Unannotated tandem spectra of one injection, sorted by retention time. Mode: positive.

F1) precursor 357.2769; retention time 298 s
81.0668 7
120.1433 10
133.0948 10
134.1020 7
147.1117 16
161.1321 14
163.1373 9
165.0111 8
171.1152 8
172.1239 8
187.1459 12
189.1604 8
200.1461 7
209.1542 8
215.1841 8
243.2036 11
249.1473 7
257.1840 9
261.1076 8
276.9709 7
297.2028 18
297.9980 8
300.1573 8
316.0916 9
353.8429 10
354.2778 7
355.2711 25
357.2810 100

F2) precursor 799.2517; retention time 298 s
164.9210 10
201.1654 12
209.0323 18
213.0977 10
262.7073 10
283.0852 10
299.1373 37
327.1298 13
337.0834 20
343.0966 14
355.0892 100
356.0948 19
369.6520 11
371.9983 14
389.1627 10
392.2144 11
497.0287 10
623.2201 26
624.2301 12
641.2280 85
642.2288 26
643.2150 10
645.0723 12
664.2511 15
665.2274 14
695.9842 11
708.2597 12
775.8867 9

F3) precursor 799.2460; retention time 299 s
232.1260 7
271.1548 8
293.8269 9
296.0797 7
315.0913 7
317.0795 7
328.2034 7
337.0968 11
339.0919 9
347.0984 8
350.1393 7
355.0965 100
356.0952 17
362.1273 8
373.0977 7
384.0616 6
387.7450 8
499.0090 7
623.2344 11
624.1934 8
624.2267 7
641.2213 93
642.2350 54
643.2387 11
664.2452 11
716.4632 8
758.5109 7
779.4426 9

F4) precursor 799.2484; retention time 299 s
137.1025 8
166.0821 8
172.0111 7
186.1355 8
299.1500 7
305.0999 7
337.0860 43
342.9716 8
343.0996 13
355.0939 53
356.0961 10
373.1092 10
381.1570 7
433.1819 7
441.6649 9
538.5066 7
603.7748 8
617.1604 7
623.2165 23
641.1579 9
641.2271 100
642.2346 54
643.2350 9
657.1213 7
767.4485 7
778.2825 8
792.4759 7
799.2463 15

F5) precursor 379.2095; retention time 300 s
131.0412 5
144.1021 8
154.0655 5
157.1037 5
168.0852 4
182.0553 14
183.0704 7
197.0406 5
197.0811 100
198.0789 11
225.0987 8
227.1188 13
230.1184 5
240.1217 5
263.1322 5
269.1280 5
271.1019 9
284.1310 7
285.1158 5
286.1289 5
293.1346 8
299.1365 18
300.1426 5
309.9920 5
334.0736 5
343.9761 4
355.9546 8
368.9805 4

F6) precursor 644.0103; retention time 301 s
164.9255 9
200.1276 6
201.0946 6
281.0430 6
293.0623 7
299.1363 8
311.1151 9
347.0378 7
372.3192 9
410.1425 7
430.3567 7
437.1901 6
450.1971 8
466.6520 7
484.1375 6
496.0901 6
517.9832 10
526.4332 8
538.2166 7
544.2776 7
561.2017 7
584.9974 6
602.0291 8
621.9896 7
631.5605 9
641.0163 6
642.4046 8
644.0122 100

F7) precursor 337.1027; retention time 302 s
115.0483 5
137.0615 4
167.0576 3
190.9599 4
202.9951 3
213.1021 3
225.0406 7
233.0078 3
241.0075 6
246.8677 3
257.1534 5
263.1938 6
263.9678 3
283.1036 4
289.1212 4
291.7190 7
328.8741 3
334.1417 3
335.2227 17
335.2597 6
335.3025 3
337.1015 100

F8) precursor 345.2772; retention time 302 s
85.0299 100
86.0328 4
132.8868 3
144.1074 4
183.1707 8
267.1504 4
285.2038 15
337.0403 3
345.2813 67

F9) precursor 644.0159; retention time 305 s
154.9287 9
159.1157 7
203.1083 11
207.0060 9
231.0921 9
237.9587 8
248.9889 8
299.1311 9
315.0981 8
325.1163 10
325.1682 9
367.9914 9
409.1307 7
456.0122 8
464.0387 8
485.2337 8
487.4121 8
501.9941 8
506.8795 8
538.0416 8
580.3776 8
602.0237 13
607.4001 10
640.6260 10
640.9627 9
641.0021 20
642.3596 12
644.0113 100

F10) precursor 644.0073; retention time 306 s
86.0989 9
120.0465 8
135.1138 10
173.1308 10
212.0784 11
218.0373 9
221.0329 11
239.1196 12
243.1696 9
257.1207 8
265.0641 11
293.0653 9
316.2844 10
326.1739 10
343.0673 8
387.0879 9
433.1591 9
514.0992 10
519.9897 9
532.7131 11
597.1092 11
602.0291 28
603.0176 9
605.3063 8
611.3660 9
622.0045 8
630.8273 11
644.0121 100

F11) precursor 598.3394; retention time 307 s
136.0722 10
162.0564 28
167.0649 11
190.0483 13
208.0584 100
212.8537 11
229.1614 18
240.1496 11
242.1099 13
245.1907 10
281.1409 11
287.1351 11
297.1174 22
299.1620 15
313.2009 11
338.2145 11
341.3034 12
355.2652 43
356.2657 22
375.0370 12
390.0824 13
452.1847 11
464.2070 11
512.1384 11
536.3491 11
539.6617 11
559.9838 11
562.3130 10

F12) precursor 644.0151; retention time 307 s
124.0742 8
125.0555 6
174.0522 6
197.9833 5
238.1079 6
287.0022 7
300.0173 6
300.1101 6
313.1076 7
377.0704 7
405.0467 7
411.0989 5
419.0372 7
437.0859 7
450.3032 7
467.3094 7
545.1067 6
547.2510 7
586.3077 9
587.5034 6
602.0114 9
602.7731 7
603.0388 7
609.7820 9
625.2179 6
626.9245 8
641.0083 13
644.0129 100

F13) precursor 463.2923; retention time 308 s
82.0765 6
109.1005 5
116.0091 6
139.1102 6
167.0527 52
169.0593 5
177.0552 5
191.1145 9
224.8610 5
252.2683 21
264.2294 7
264.2656 44
265.2719 9
282.2784 100
283.2781 23
294.2793 7
295.2448 5
300.2878 7
304.2620 5
319.0717 6
369.2179 5
392.8103 5
410.3208 5
414.0077 5
419.1729 5
426.3102 5
444.3337 17
463.2877 34

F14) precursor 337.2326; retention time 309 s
95.0826 7
120.0794 6
124.1134 5
192.0427 5
196.0370 7
198.0161 5
198.1074 5
215.1021 5
219.0171 7
227.1196 5
246.0677 7
254.9840 6
268.0080 7
271.0811 6
280.2077 9
283.9937 7
284.1143 7
293.0074 7
312.8962 5
313.1361 7
321.2557 7
326.1666 6
329.1057 5
335.1869 8
335.2152 7
337.2321 100

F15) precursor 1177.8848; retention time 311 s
339.2664 3
357.2772 100
358.2805 26
359.2835 4
375.2878 9
785.5935 25
786.5972 13
787.6021 4

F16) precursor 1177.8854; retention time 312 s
357.2770 100
358.2803 25
359.2842 3
375.2884 10
785.5935 33
786.5980 17
787.6008 5

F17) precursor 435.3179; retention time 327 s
95.0842 9
141.1640 5
147.0443 6
165.1000 8
253.1060 6
295.2353 8
296.2432 7
308.2296 7
309.1198 8
325.2921 7
338.2550 5
343.2832 5
346.2755 14
355.1993 6
373.2245 9
378.3173 5
379.2444 7
380.2351 5
393.0154 5
397.3285 6
408.1320 7
413.4729 8
415.3126 12
428.8065 6
433.2119 6
433.2414 11
433.2990 14
435.3162 100

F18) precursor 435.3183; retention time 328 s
84.0830 7
95.0869 10
96.0914 8
97.1048 13
109.0913 9
134.1058 7
139.0429 11
150.1263 7
203.1794 9
211.0884 7
217.0104 10
253.1270 8
312.9166 11
346.2746 28
350.6625 13
354.2903 7
355.2108 8
360.1871 8
363.8245 7
368.1181 8
374.2164 8
384.2657 10
400.7472 15
405.7557 8
414.3464 15
433.2591 15
433.2885 11
435.3191 100

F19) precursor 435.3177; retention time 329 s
98.0604 6
109.1014 6
119.0860 7
133.0334 7
139.0532 12
140.0665 10
159.1107 8
166.0897 6
172.9490 8
175.1475 7
188.0922 6
204.1813 9
208.9692 9
213.1639 14
227.1298 7
346.2607 15
368.3236 6
381.7750 11
383.2942 35
384.2673 10
384.3383 17
388.1587 8
399.2880 7
401.3026 10
415.0319 7
433.2450 7
433.3228 8
435.3184 100

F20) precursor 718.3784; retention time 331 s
103.0388 14
127.0401 6
134.0574 6
146.0784 21
177.1178 5
183.0001 8
198.0743 9
226.0445 15
255.1221 6
265.2775 6
268.0545 18
282.2636 7
286.0624 8
300.1386 7
304.0628 6
305.0581 5
314.2466 8
317.0603 17
334.0641 6
352.0675 9
370.0845 12
388.0979 60
389.1041 6
517.2603 7
598.7549 8
628.0477 6
693.6666 6
718.3762 100

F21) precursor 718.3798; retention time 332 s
103.0414 6
128.9608 4
146.0806 22
164.0935 7
183.0031 8
188.0884 11
206.9942 5
210.9901 4
212.1768 5
226.0426 7
243.0247 4
282.2759 5
304.0537 11
312.0852 8
316.0605 6
317.0570 14
324.2967 4
334.0648 7
347.1911 7
352.0826 10
370.0887 12
371.0927 6
388.0495 6
388.0965 56
389.1053 10
446.1635 5
632.0438 4
718.3807 100

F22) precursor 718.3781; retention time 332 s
103.0387 11
109.0338 4
127.0367 4
146.0772 17
183.0011 11
206.9997 14
226.0471 9
244.0475 4
265.2654 5
275.1743 4
304.0511 8
317.0672 10
320.2917 4
327.0381 6
334.0674 11
334.1970 4
352.0778 9
370.0849 12
387.8884 4
388.0977 54
389.0372 4
417.3114 8
471.1485 5
480.1422 4
686.7344 5
700.1762 4
700.3931 7
718.3821 100

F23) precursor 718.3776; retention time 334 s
103.0384 18
127.0381 10
146.0827 14
159.8708 7
183.0013 22
224.0250 8
226.0426 19
253.1346 9
264.2703 7
299.1388 16
300.2856 14
304.0532 7
316.0573 12
317.0602 12
330.1514 8
334.0654 10
352.0810 10
370.0934 16
379.9002 9
388.0296 8
388.0949 43
389.1039 7
415.3368 8
417.3210 9
617.4899 7
657.3525 8
674.8385 8
718.3734 100

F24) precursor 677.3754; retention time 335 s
175.1357 6
199.0507 6
247.0331 6
247.1025 8
247.2090 7
266.9296 7
269.1269 9
284.1390 6
294.0794 8
299.1516 12
305.9126 6
380.2332 6
387.0442 7
387.1588 6
395.2621 6
407.1270 6
425.1410 8
454.1836 8
486.9481 6
515.3134 10
563.0291 6
605.2356 7
630.5320 7
647.1202 6
661.3249 7
666.2507 9
675.4093 8
677.3733 100

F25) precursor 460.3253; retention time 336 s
85.0207 5
115.0828 5
136.0616 78
145.9919 6
148.0610 6
159.1130 5
163.0129 5
192.0967 4
193.1260 6
211.2010 4
273.1812 5
285.2456 7
293.1973 5
295.0987 6
299.2565 11
313.3307 4
401.2021 4
415.2903 7
417.6667 6
419.2157 23
420.6752 8
430.0048 6
435.1781 10
441.3647 5
450.9521 4
458.2590 8
458.3392 5
460.3304 100

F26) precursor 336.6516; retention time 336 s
121.1019 48
145.0874 40
147.0426 52
154.9382 42
155.0756 54
161.1375 100
174.1392 37
176.9331 50
183.9218 44
184.0688 40
211.0271 54
222.0704 42
238.2221 50
259.1639 71
261.1761 37
286.9579 48
288.0927 67
292.9828 37
317.2885 50
327.9185 75

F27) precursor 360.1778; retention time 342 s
79.0548 6
81.0716 4
83.0933 4
118.0018 5
119.0854 5
120.0582 4
121.1006 6
135.1126 4
149.0138 7
151.0758 5
156.0342 10
167.0216 7
170.9967 6
183.0417 5
184.1227 7
201.1577 5
207.9512 5
231.9831 5
243.2239 6
267.0618 4
279.0485 5
279.1542 11
331.2171 4
334.9217 4
341.2294 6
349.1031 6
350.0036 5
360.1784 100

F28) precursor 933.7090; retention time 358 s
243.0890 6
261.0987 8
319.1937 7
337.2042 49
338.2063 9
343.2193 9
355.2140 100
356.2174 20
373.2238 12
635.4567 98
636.4594 42
637.4598 9

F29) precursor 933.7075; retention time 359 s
243.0881 4
261.0985 8
319.1916 7
337.2028 48
338.2065 9
339.1933 3
343.2216 6
355.2138 100
356.2170 18
373.2236 9
635.4557 98
636.4580 39
637.4617 10

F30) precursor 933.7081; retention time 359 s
86.0976 4
243.0899 4
256.1527 3
261.0996 4
313.2728 4
319.1948 7
337.2032 42
338.2096 5
339.1953 4
339.2845 3
340.2891 3
343.2092 5
351.2009 4
355.2126 86
356.2146 8
369.1995 3
373.2242 14
454.2904 5
476.2762 5
477.2740 5
480.3126 4
587.1284 3
635.3397 4
635.4573 100
636.4618 34
637.4528 12
785.4028 3

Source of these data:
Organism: Homo sapiens
MS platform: impact
Preparation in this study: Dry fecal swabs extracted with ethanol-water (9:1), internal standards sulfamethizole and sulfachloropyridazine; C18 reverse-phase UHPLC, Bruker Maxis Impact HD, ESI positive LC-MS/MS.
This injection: extract: ethanol-water (9:1); method: C18 reverse phase, ESI positive, Maxis Impact HD; material: feces; time: day 12; clinical group: healthy
Project: Malawi Legume Study
